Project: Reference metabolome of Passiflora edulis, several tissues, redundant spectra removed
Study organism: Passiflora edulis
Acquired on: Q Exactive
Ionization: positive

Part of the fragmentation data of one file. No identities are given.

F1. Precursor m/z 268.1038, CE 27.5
268.103:3,
136.062:100

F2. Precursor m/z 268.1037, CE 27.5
268.104:6,
136.062:100

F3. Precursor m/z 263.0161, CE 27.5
263.016:100,
173.028:32,
161.030:87,
143.019:61,
131.018:27,
119.019:68,
101.009:52

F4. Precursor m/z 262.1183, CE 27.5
245.092:38,
244.095:32,
227.081:35,
216.114:23,
203.081:93,
199.086:23,
198.102:14,
189.103:12,
185.071:29,
175.087:13,
173.071:14,
172.076:17,
171.092:27,
158.060:65,
157.076:100,
156.080:24,
146.060:19,
144.081:23,
130.065:98,
130.051:15,
118.065:13,
86.097:13

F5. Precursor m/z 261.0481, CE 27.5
261.049:100,
202.911:9,
187.282:7,
127.290:7,
94.930:22,
71.734:8

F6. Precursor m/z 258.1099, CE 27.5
258.110:16,
184.073:11,
156.048:5,
125.000:21,
104.107:100,
98.984:3,
86.097:19,
71.074:2,
60.082:9

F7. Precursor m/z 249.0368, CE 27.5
249.037:100,
232.049:26,
128.986:14,
116.072:58,
106.088:13,
98.976:28,
93.040:12,
85.029:20,
70.066:70,
69.034:13,
55.905:12

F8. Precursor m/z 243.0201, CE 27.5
243.019:22,
237.973:6,
232.966:14,
225.008:7,
220.021:12,
219.020:100,
217.041:10,
214.955:15,
201.008:5,
178.010:6,
177.009:90,
158.999:4,
153.008:4,
137.029:11,
134.997:19,
119.019:45,
116.986:29,
110.071:5,
101.009:10,
98.976:32,
70.054:5,
56.966:11

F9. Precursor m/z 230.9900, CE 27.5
185.132:100,
161.012:71,
156.096:21,
143.085:31,
143.001:73,
132.958:33,
131.085:27,
126.852:25,
70.066:34,
56.966:87

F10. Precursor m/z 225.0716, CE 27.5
221.018:4,
220.021:18,
219.020:85,
217.040:9,
201.024:5,
201.008:9,
200.025:4,
179.040:5,
179.007:4,
178.010:12,
177.009:100,
161.029:3,
160.045:4,
158.998:4,
153.009:5,
142.035:8,
137.029:28,
134.998:7,
119.019:65,
101.009:7,
84.960:4,
56.966:3

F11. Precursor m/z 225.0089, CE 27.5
225.006:4,
220.021:14,
219.020:82,
217.041:10,
201.025:4,
201.008:10,
200.026:4,
182.997:3,
179.006:2,
178.010:9,
177.009:100,
160.046:2,
158.998:4,
153.009:3,
142.035:6,
137.029:26,
134.998:5,
119.019:57,
116.986:2,
101.009:6,
84.960:5,
56.966:4

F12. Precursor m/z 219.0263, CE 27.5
203.143:18,
133.035:19,
99.973:14,
98.976:18,
94.930:100,
94.066:14,
84.082:23,
77.977:12,
71.094:15,
70.047:29,
70.043:61

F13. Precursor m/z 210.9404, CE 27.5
210.941:100,
94.930:47,
87.711:37,
74.126:39,
71.656:67,
66.987:41,
57.181:36

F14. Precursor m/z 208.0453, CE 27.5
208.045:31,
203.076:2,
203.040:40,
186.031:3,
185.029:100,
175.045:3,
167.018:6,
162.031:3,
159.050:4,
157.035:11,
137.029:4,
134.996:7,
131.019:5,
121.017:3,
120.081:3,
119.019:8,
116.986:5,
109.029:4,
98.976:5,
84.081:3,
81.034:3,
56.966:5

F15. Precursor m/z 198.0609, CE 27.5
198.061:11,
188.077:6,
182.081:2,
170.066:14,
161.029:4,
137.029:3,
119.019:11,
101.009:2,
98.976:3,
97.102:3,
97.029:4,
85.029:5,
83.086:4,
73.029:4,
70.066:100,
69.071:5,
69.034:6,
61.029:3,
57.071:3,
57.034:3,
56.966:6,
55.055:6

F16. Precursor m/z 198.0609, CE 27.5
198.061:11,
188.077:5,
170.066:14,
119.019:3,
70.066:100

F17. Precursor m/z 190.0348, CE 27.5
186.031:5,
185.029:100,
167.019:7,
157.035:6,
153.007:2,
149.012:5,
145.035:3,
137.029:2,
134.996:13,
119.019:5,
116.986:10,
98.976:7,
56.966:9

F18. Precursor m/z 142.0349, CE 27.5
142.035:3,
137.029:8,
125.060:2,
119.019:23,
107.050:3,
101.009:4,
97.065:3,
96.081:66,
95.050:4,
81.071:3,
80.058:3,
79.055:100,
74.024:7,
69.071:2,
53.039:2

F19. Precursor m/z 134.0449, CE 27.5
128.995:29,
126.991:27,
125.992:100,
121.016:7,
120.020:5,
119.990:6,
119.019:20,
118.035:6,
117.986:5,
116.987:21,
101.023:11,
100.025:58,
98.023:7,
91.055:4,
89.017:61,
82.014:5,
80.012:5,
79.055:4,
77.009:8,
68.004:4,
57.034:4,
56.965:7

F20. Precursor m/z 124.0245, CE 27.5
120.020:6,
119.019:100,
101.009:18

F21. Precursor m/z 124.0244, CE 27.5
120.020:5,
119.019:100,
101.025:2,
101.009:17

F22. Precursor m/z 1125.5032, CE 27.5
644.240:6,
643.239:100,
642.232:6,
615.244:6,
584.221:6,
583.219:68,
555.224:23,
496.171:11,
495.163:6,
482.153:3,
481.147:10,
469.188:9,
468.179:9,
467.172:17,
454.158:3,
453.153:11,
441.193:24,
440.191:4,
439.135:9,
426.168:5,
425.162:6,
411.145:3

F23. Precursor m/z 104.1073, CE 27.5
95.493:39,
90.373:41,
86.459:40,
70.915:100,
70.912:54,
60.082:46
